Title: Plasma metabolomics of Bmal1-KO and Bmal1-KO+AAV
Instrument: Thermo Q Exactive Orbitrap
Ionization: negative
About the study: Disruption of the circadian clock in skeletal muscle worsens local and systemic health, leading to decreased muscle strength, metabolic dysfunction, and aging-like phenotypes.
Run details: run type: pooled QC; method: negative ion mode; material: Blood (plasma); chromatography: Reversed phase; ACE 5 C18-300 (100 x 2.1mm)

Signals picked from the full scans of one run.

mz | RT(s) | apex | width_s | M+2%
231.973 | 45 | 4.2e4 | 1 | -
192.871 | 45 | 4.0e4 | 1 | -
820.676 | 45 | 3.9e4 | 1 | -
192.932 | 45 | 3.5e4 | 2 | -
182.938 | 45 | 3.5e4 | 1 | -
239.925 | 45 | 3.2e4 | 1 | -
622.766 | 45 | 3.2e4 | 2 | -
344.967 | 45 | 3.2e4 | 2 | -
624.764 | 45 | 2.1e4 | 1 | -
191.986 | 45 | 1.6e5 | 3 | -
350.113 | 45 | 1.1e5 | 2 | -
316.973 | 45 | 1.0e5 | 2 | -
88.040 | 45 | 9.6e4 | 3 | -
210.900 | 45 | 9.0e4 | 2 | -
374.932 | 45 | 7.2e4 | 1 | -
271.003 | 45 | 6.9e4 | 1 | -
437.045 | 45 | 6.4e4 | 1 | -
279.027 | 45 | 5.5e4 | 1 | -
298.917 | 45 | 5.4e4 | 2 | -
125.006 | 45 | 5.0e4 | 2 | -
682.733 | 45 | 4.3e4 | 3 | -
364.145 | 45 | 4.2e4 | 1 | -
372.095 | 45 | 4.1e4 | 1 | -
200.905 | 45 | 3.8e4 | 2 | -
550.768 | 45 | 3.8e4 | 2 | -
684.730 | 45 | 2.9e4 | 1 | -
343.013 | 45 | 2.7e4 | 1 | -
443.053 | 45 | 2.7e4 | 1 | -
130.957 | 45 | 1.3e5 | 2 | -
389.089 | 45 | 1.3e5 | 2 | -
406.953 | 45 | 1.0e5 | 1 | -
79.956 | 45 | 6.9e4 | 2 | -
455.002 | 45 | 6.7e4 | 1 | -
249.022 | 45 | 6.3e4 | 1 | -
341.017 | 45 | 5.5e4 | 2 | -
132.954 | 45 | 5.2e4 | 2 | -
74.024 | 45 | 4.4e4 | 4 | -
202.941 | 45 | 3.5e4 | 2 | -
822.674 | 45 | 3.5e4 | 2 | -
760.710 | 45 | 2.6e4 | 1 | -
178.878 | 45 | 1.3e5 | 4 | -
115.004 | 45 | 9.3e4 | 3 | -
320.020 | 45 | 7.5e4 | 2 | -
186.915 | 45 | 6.6e4 | 3 | -
356.039 | 45 | 5.9e4 | 2 | -
114.019 | 45 | 3.9e4 | 3 | -
262.971 | 45 | 3.9e4 | 1 | -
484.822 | 45 | 2.6e4 | 1 | -
381.976 | 45 | 2.5e4 | 1 | -
413.013 | 45 | 2.3e4 | 3 | -
198.941 | 45 | 2.3e4 | 2 | -
180.875 | 46 | 8.6e4 | 5 | -
370.921 | 46 | 8.1e4 | 2 | -
132.946 | 46 | 7.9e4 | 4 | -
328.900 | 46 | 3.7e4 | 2 | -
188.913 | 46 | 3.6e4 | 1 | -
265.990 | 46 | 3.0e4 | 3 | -
291.938 | 46 | 2.8e4 | 3 | -
354.023 | 46 | 1.4e5 | 2 | -
177.845 | 46 | 1.3e5 | 4 | -
140.954 | 46 | 9.6e4 | 4 | -
441.084 | 46 | 8.6e4 | 2 | -
442.021 | 46 | 4.9e4 | 1 | -
148.891 | 46 | 4.2e4 | 3 | -
163.847 | 46 | 1.6e5 | 3 | -
274.973 | 46 | 1.5e5 | 3 | -
170.945 | 46 | 1.0e5 | 4 | -
369.996 | 46 | 9.9e4 | 2 | -
127.870 | 46 | 9.6e4 | 4 | -
372.012 | 46 | 7.0e4 | 2 | -
426.047 | 46 | 6.2e4 | 2 | -
142.950 | 46 | 6.0e4 | 4 | -
203.844 | 46 | 5.8e4 | 3 | -
346.011 | 46 | 5.3e4 | 2 | -
193.024 | 46 | 4.9e4 | 3 | -
178.834 | 46 | 4.6e4 | 1 | -
376.021 | 46 | 4.4e4 | 2 | -
312.955 | 46 | 4.0e4 | 2 | -
134.894 | 46 | 3.8e4 | 1 | -
211.831 | 46 | 2.8e4 | 1 | -
179.842 | 46 | 1.3e5 | 4 | -
452.945 | 46 | 7.2e4 | 2 | -
176.837 | 46 | 6.6e4 | 5 | -
220.855 | 46 | 6.5e4 | 1 | -
290.925 | 46 | 5.2e4 | 3 | -
349.018 | 46 | 5.0e4 | 3 | -
436.970 | 46 | 4.9e4 | 2 | -
204.979 | 46 | 4.6e4 | 3 | -
330.896 | 46 | 3.9e4 | 2 | -
268.965 | 46 | 2.9e4 | 2 | -
312.929 | 46 | 2.6e4 | 1 | -
302.967 | 46 | 2.0e4 | 1 | -
312.996 | 47 | 1.8e5 | 4 | -
146.867 | 47 | 1.5e5 | 4 | -
168.024 | 47 | 1.3e5 | 2 | -
215.868 | 47 | 1.3e5 | 5 | -
407.004 | 47 | 1.2e5 | 2 | -
110.899 | 47 | 1.0e5 | 4 | -
322.969 | 47 | 7.5e4 | 2 | -
340.923 | 47 | 6.6e4 | 3 | -
340.044 | 47 | 5.5e4 | 2 | -
361.984 | 47 | 5.1e4 | 2 | -
356.018 | 47 | 5.1e4 | 2 | -
112.959 | 47 | 4.3e4 | 2 | -
178.006 | 47 | 3.7e4 | 1 | -
441.681 | 47 | 3.6e4 | 1 | -
439.684 | 47 | 2.7e4 | 1 | -
129.019 | 47 | 2.4e4 | 2 | -
398.048 | 47 | 2.3e4 | 2 | -
168.850 | 47 | 1.7e5 | 4 | -
290.947 | 47 | 1.3e5 | 3 | -
160.036 | 47 | 1.1e5 | 4 | -
108.902 | 47 | 1.1e5 | 4 | -
217.048 | 47 | 7.8e4 | 3 | -
403.994 | 47 | 7.1e4 | 2 | -
282.965 | 47 | 5.3e4 | 3 | -
287.934 | 47 | 5.0e4 | 2 | -
308.976 | 47 | 4.9e4 | 3 | -
148.863 | 47 | 4.7e4 | 4 | -
162.033 | 47 | 4.6e4 | 2 | -
466.939 | 47 | 4.1e4 | 2 | -
84.009 | 47 | 3.0e4 | 1 | -
168.043 | 47 | 2.9e4 | 2 | -
256.962 | 47 | 1.7e5 | 3 | -
144.869 | 47 | 1.5e5 | 4 | -
217.865 | 47 | 8.6e4 | 4 | -
197.515 | 47 | 5.5e4 | 1 | -
326.952 | 47 | 4.7e4 | 2 | -
131.998 | 47 | 4.5e4 | 2 | -
388.021 | 47 | 4.3e4 | 2 | -
742.699 | 47 | 3.9e4 | 2 | -
200.097 | 47 | 3.4e4 | 1 | -
219.045 | 47 | 3.2e4 | 1 | -
334.979 | 47 | 2.7e4 | 3 | -
324.950 | 47 | 1.3e5 | 3 | -
315.884 | 47 | 8.7e4 | 2 | -
130.889 | 47 | 7.9e4 | 4 | -
235.917 | 47 | 7.0e4 | 2 | -
241.758 | 47 | 6.5e4 | 2 | -
317.881 | 47 | 6.4e4 | 2 | -
277.911 | 47 | 5.4e4 | 2 | -
312.970 | 47 | 5.1e4 | 4 | -
243.755 | 47 | 5.0e4 | 1 | -
194.896 | 47 | 4.9e4 | 1 | -
158.892 | 47 | 4.9e4 | 2 | -
386.929 | 47 | 4.0e4 | 2 | -
176.886 | 47 | 3.8e4 | 1 | -
134.918 | 47 | 3.1e4 | 4 | -
291.010 | 47 | 3.1e4 | 4 | -
239.760 | 47 | 3.1e4 | 1 | -
743.700 | 47 | 3.0e4 | 1 | -
167.834 | 47 | 3.0e4 | 2 | -
248.978 | 47 | 9.7e4 | 3 | -
138.921 | 47 | 8.0e4 | 5 | -
192.898 | 47 | 7.9e4 | 1 | -
258.959 | 47 | 5.9e4 | 3 | -
216.020 | 47 | 5.9e4 | 2 | -
195.523 | 47 | 5.5e4 | 2 | -
202.927 | 47 | 4.4e4 | 2 | -
169.850 | 47 | 4.0e4 | 2 | -
744.698 | 47 | 3.9e4 | 2 | -
246.009 | 47 | 3.8e4 | 2 | -
428.987 | 47 | 3.5e4 | 1 | -
507.112 | 47 | 3.1e4 | 1 | -
172.830 | 47 | 3.0e4 | 2 | -
343.901 | 47 | 3.0e4 | 1 | -
199.508 | 47 | 2.9e4 | 2 | -
237.915 | 47 | 2.6e4 | 1 | -
261.022 | 48 | 1.7e5 | 2 | -
132.995 | 48 | 1.4e5 | 5 | -
190.002 | 48 | 1.3e5 | 2 | -
368.039 | 48 | 1.1e5 | 2 | -
275.913 | 48 | 1.1e5 | 2 | -
260.026 | 48 | 1.0e5 | 2 | -
114.984 | 48 | 9.3e4 | 2 | -
103.001 | 48 | 4.9e4 | 2 | -
247.005 | 48 | 4.6e4 | 2 | -
218.976 | 48 | 4.5e4 | 3 | -
189.006 | 48 | 4.3e4 | 1 | -
254.986 | 48 | 4.1e4 | 3 | -
174.932 | 48 | 4.0e4 | 2 | -
139.001 | 48 | 3.3e4 | 1 | -
318.980 | 48 | 3.2e4 | 2 | -
294.961 | 48 | 3.2e4 | 2 | -
523.087 | 48 | 3.1e4 | 1 | -
342.921 | 48 | 3.0e4 | 2 | -
165.019 | 48 | 3.0e4 | 1 | -
137.007 | 48 | 2.8e4 | 2 | -
176.022 | 48 | 2.5e4 | 2 | -
190.999 | 48 | 1.6e5 | 2 | -
275.091 | 48 | 1.5e5 | 2 | 35
174.986 | 48 | 1.3e5 | 4 | -
285.942 | 48 | 1.1e5 | 4 | -
218.031 | 48 | 1.0e5 | 1 | -
197.028 | 48 | 9.9e4 | 12 | -
219.027 | 48 | 8.5e4 | 1 | -
355.031 | 48 | 8.3e4 | 2 | -
262.038 | 48 | 8.3e4 | 1 | -
218.993 | 48 | 7.9e4 | 3 | -
177.002 | 48 | 7.7e4 | 2 | -
128.892 | 48 | 7.4e4 | 4 | -
263.034 | 48 | 6.2e4 | 1 | -
333.113 | 48 | 5.5e4 | 2 | -
234.009 | 48 | 5.4e4 | 1 | -
154.881 | 48 | 5.0e4 | 5 | -
147.009 | 48 | 5.0e4 | 2 | -
455.100 | 48 | 4.7e4 | 2 | -
323.084 | 48 | 4.5e4 | 2 | -
165.040 | 48 | 4.1e4 | 1 | -
399.013 | 48 | 3.7e4 | 1 | -
334.954 | 48 | 3.7e4 | 3 | -
251.998 | 48 | 3.7e4 | 2 | -
176.928 | 48 | 3.2e4 | 1 | -
177.019 | 48 | 3.1e4 | 1 | -
290.052 | 48 | 2.9e4 | 2 | -
210.842 | 48 | 2.8e4 | 2 | -
132.886 | 48 | 2.8e4 | 3 | -
327.927 | 48 | 2.7e4 | 1 | -
268.070 | 48 | 2.7e4 | 1 | -
126.904 | 48 | 2.4e4 | 3 | -
171.847 | 48 | 2.4e4 | 2 | -
208.845 | 48 | 2.1e4 | 1 | -
195.051 | 48 | 1.6e5 | 3 | -
166.833 | 48 | 1.5e5 | 3 | -
172.843 | 48 | 1.5e5 | 4 | -
339.058 | 48 | 1.3e5 | 2 | -
384.012 | 48 | 9.6e4 | 2 | -
105.017 | 48 | 8.9e4 | 3 | -
217.996 | 48 | 7.6e4 | 3 | -
235.004 | 48 | 5.5e4 | 2 | -
201.005 | 48 | 5.3e4 | 1 | -
236.853 | 48 | 4.8e4 | 2 | -
170.833 | 48 | 4.3e4 | 2 | -
194.868 | 48 | 3.7e4 | 1 | -
219.969 | 48 | 3.6e4 | 2 | -
304.957 | 48 | 3.5e4 | 3 | -
186.957 | 48 | 3.2e4 | 1 | -
245.012 | 48 | 3.2e4 | 1 | -
306.045 | 48 | 3.2e4 | 1 | -
234.856 | 48 | 3.1e4 | 1 | -
479.237 | 48 | 3.0e4 | 1 | -
173.843 | 48 | 2.8e4 | 2 | -
221.862 | 48 | 1.9e4 | 2 | -
161.842 | 48 | 1.1e5 | 3 | -
102.056 | 48 | 9.3e4 | 3 | -
341.055 | 48 | 9.0e4 | 2 | -
280.099 | 48 | 6.0e4 | 2 | -
357.029 | 48 | 5.4e4 | 2 | -
227.983 | 48 | 5.3e4 | 2 | -
148.990 | 48 | 5.0e4 | 5 | -
196.036 | 48 | 4.9e4 | 2 | -
194.890 | 48 | 4.6e4 | 2 | -
392.176 | 48 | 4.4e4 | 1 | -
187.030 | 48 | 3.9e4 | 2 | -
90.992 | 48 | 3.6e4 | 26 | -
220.879 | 48 | 3.5e4 | 1 | -
192.871 | 48 | 3.3e4 | 1 | -
408.150 | 48 | 3.2e4 | 1 | -
217.980 | 48 | 3.1e4 | 2 | -
254.824 | 48 | 3.1e4 | 2 | -
397.016 | 48 | 3.0e4 | 1 | -
274.079 | 48 | 2.8e4 | 1 | -
253.995 | 48 | 2.7e4 | 1 | -
325.081 | 48 | 2.7e4 | 1 | -
178.894 | 48 | 2.4e4 | 2 | -
315.081 | 48 | 2.3e4 | 1 | -
220.936 | 48 | 2.2e4 | 1 | -
313.047 | 48 | 2.2e4 | 2 | -
225.986 | 48 | 1.6e5 | 2 | -
194.039 | 48 | 1.3e5 | 2 | -
174.839 | 48 | 1.2e5 | 3 | -
267.971 | 48 | 5.4e4 | 2 | -
151.053 | 48 | 4.8e4 | 3 | -
252.827 | 48 | 4.3e4 | 2 | -
269.968 | 48 | 4.3e4 | 1 | -
153.868 | 48 | 3.7e4 | 3 | -
184.961 | 48 | 3.7e4 | 1 | -
218.939 | 48 | 3.2e4 | 2 | -
299.107 | 48 | 2.9e4 | 1 | -
206.993 | 48 | 2.6e4 | 1 | -
414.157 | 48 | 2.5e4 | 1 | -
189.027 | 48 | 2.0e4 | 1 | -
128.878 | 49 | 3.1e4 | 2 | -
212.956 | 49 | 2.9e4 | 2 | -
250.830 | 49 | 2.6e4 | 2 | -
136.863 | 49 | 2.5e4 | 3 | -
262.026 | 49 | 2.4e4 | 2 | -
155.866 | 49 | 2.2e4 | 10 | -
390.073 | 49 | 1.1e5 | 2 | -
170.871 | 49 | 9.8e4 | 9 | -
195.904 | 49 | 7.4e4 | 2 | -
172.868 | 49 | 6.1e4 | 9 | -
179.056 | 49 | 6.1e4 | 3 | -
245.946 | 49 | 2.6e4 | 2 | -
124.991 | 49 | 2.4e4 | 1 | -
172.035 | 49 | 2.3e4 | 2 | -
289.937 | 49 | 8.5e4 | 3 | -
308.119 | 49 | 7.5e4 | 2 | -
274.031 | 49 | 5.2e4 | 2 | -
126.881 | 49 | 4.9e4 | 11 | -
268.087 | 49 | 4.4e4 | 3 | -
290.005 | 49 | 4.0e4 | 2 | -
182.064 | 49 | 2.5e4 | 2 | -
420.219 | 49 | 2.5e4 | 1 | -
277.973 | 49 | 2.1e4 | 3 | -
189.088 | 49 | 1.9e4 | 2 | -
189.858 | 49 | 1.7e5 | 3 | -
214.033 | 49 | 9.1e4 | 2 | -
231.023 | 49 | 8.1e4 | 2 | -
307.102 | 49 | 7.5e4 | 2 | -
324.092 | 49 | 6.6e4 | 2 | -
215.072 | 49 | 5.8e4 | 2 | -
175.085 | 49 | 5.4e4 | 3 | -
220.041 | 49 | 4.8e4 | 2 | -
302.111 | 49 | 4.6e4 | 1 | -
276.028 | 49 | 3.6e4 | 2 | -
148.983 | 49 | 3.5e4 | 8 | -
143.865 | 49 | 3.2e4 | 3 | -
349.087 | 49 | 3.1e4 | 2 | -
196.985 | 49 | 2.8e4 | 4 | -
292.002 | 49 | 2.6e4 | 2 | -
349.131 | 49 | 2.3e4 | 1 | -
331.990 | 49 | 2.3e4 | 2 | -
177.905 | 49 | 1.9e4 | 2 | -
188.907 | 49 | 1.0e5 | 9 | -
215.049 | 49 | 8.0e4 | 2 | -
169.087 | 49 | 4.9e4 | 73 | -
224.827 | 49 | 4.8e4 | 2 | -
205.932 | 49 | 4.6e4 | 2 | -
157.062 | 49 | 3.6e4 | 2 | -
191.855 | 49 | 3.3e4 | 3 | -
237.032 | 49 | 3.2e4 | 2 | -
144.942 | 49 | 2.9e4 | 8 | -
355.192 | 49 | 2.8e4 | 2 | -
441.681 | 49 | 2.7e4 | 1 | -
439.684 | 49 | 2.6e4 | 1 | -
198.059 | 49 | 2.4e4 | 1 | -
171.889 | 49 | 2.3e4 | 2 | -
327.150 | 49 | 2.3e4 | 2 | -
87.979 | 49 | 2.1e4 | 5 | -
176.056 | 49 | 2.0e4 | 1 | -
121.944 | 50 | 1.8e5 | 3 | -
291.128 | 50 | 8.5e4 | 2 | -
237.084 | 50 | 6.5e4 | 2 | -
181.917 | 50 | 5.7e4 | 2 | -
141.868 | 50 | 5.0e4 | 4 | -
222.830 | 50 | 4.9e4 | 2 | -
102.972 | 50 | 4.2e4 | 3 | -
93.007 | 50 | 3.8e4 | 23 | -
94.980 | 50 | 3.4e4 | 3 | -
88.004 | 50 | 3.0e4 | 73 | -
349.184 | 50 | 2.9e4 | 2 | -
300.034 | 50 | 2.5e4 | 2 | -
296.969 | 50 | 2.2e4 | 6 | -
164.038 | 50 | 2.1e4 | 2 | -
131.989 | 50 | 2.1e4 | 3 | -
135.902 | 50 | 2.0e4 | 6 | -
183.914 | 50 | 2.0e4 | 1 | -
161.932 | 50 | 1.9e4 | 2 | -
189.041 | 50 | 1.8e4 | 2 | -
243.092 | 50 | 1.2e5 | 2 | -
259.066 | 50 | 9.7e4 | 2 | -
96.960 | 50 | 9.0e4 | 3 | -
284.060 | 50 | 5.9e4 | 2 | -
194.990 | 50 | 5.2e4 | 14 | -
191.946 | 50 | 5.0e4 | 2 | -
189.870 | 50 | 5.0e4 | 7 | -
190.905 | 50 | 4.2e4 | 8 | -
301.826 | 50 | 3.8e4 | 2 | -
299.829 | 50 | 3.7e4 | 2 | -
278.115 | 50 | 3.6e4 | 2 | -
160.912 | 50 | 3.3e4 | 8 | -
263.852 | 50 | 3.1e4 | 3 | -
236.015 | 50 | 2.5e4 | 2 | -
157.863 | 50 | 2.4e4 | 7 | -
310.063 | 50 | 2.4e4 | 2 | -
246.896 | 50 | 2.1e4 | 1 | -
116.046 | 50 | 1.9e4 | 2 | -
229.882 | 50 | 1.7e5 | 1 | -
231.879 | 50 | 1.4e5 | 1 | 34
163.847 | 50 | 1.2e5 | 7 | -
228.885 | 50 | 9.5e4 | 1 | -
184.878 | 50 | 9.4e4 | 2 | -
294.089 | 50 | 7.2e4 | 2 | -
230.883 | 50 | 7.1e4 | 2 | -
219.856 | 50 | 5.9e4 | 1 | -
267.856 | 50 | 5.6e4 | 1 | -
154.970 | 50 | 5.3e4 | 8 | -
165.844 | 50 | 4.6e4 | 7 | -
265.860 | 50 | 4.4e4 | 1 | -
247.892 | 50 | 4.2e4 | 1 | -
181.839 | 50 | 3.6e4 | 6 | -
216.940 | 50 | 3.1e4 | 7 | -
249.890 | 50 | 3.0e4 | 2 | -
163.929 | 50 | 2.8e4 | 2 | -
264.863 | 50 | 2.8e4 | 1 | -
138.997 | 50 | 2.7e4 | 5 | -
266.859 | 50 | 2.3e4 | 1 | -
183.880 | 50 | 1.9e4 | 3 | -
197.902 | 50 | 7.6e4 | 9 | -
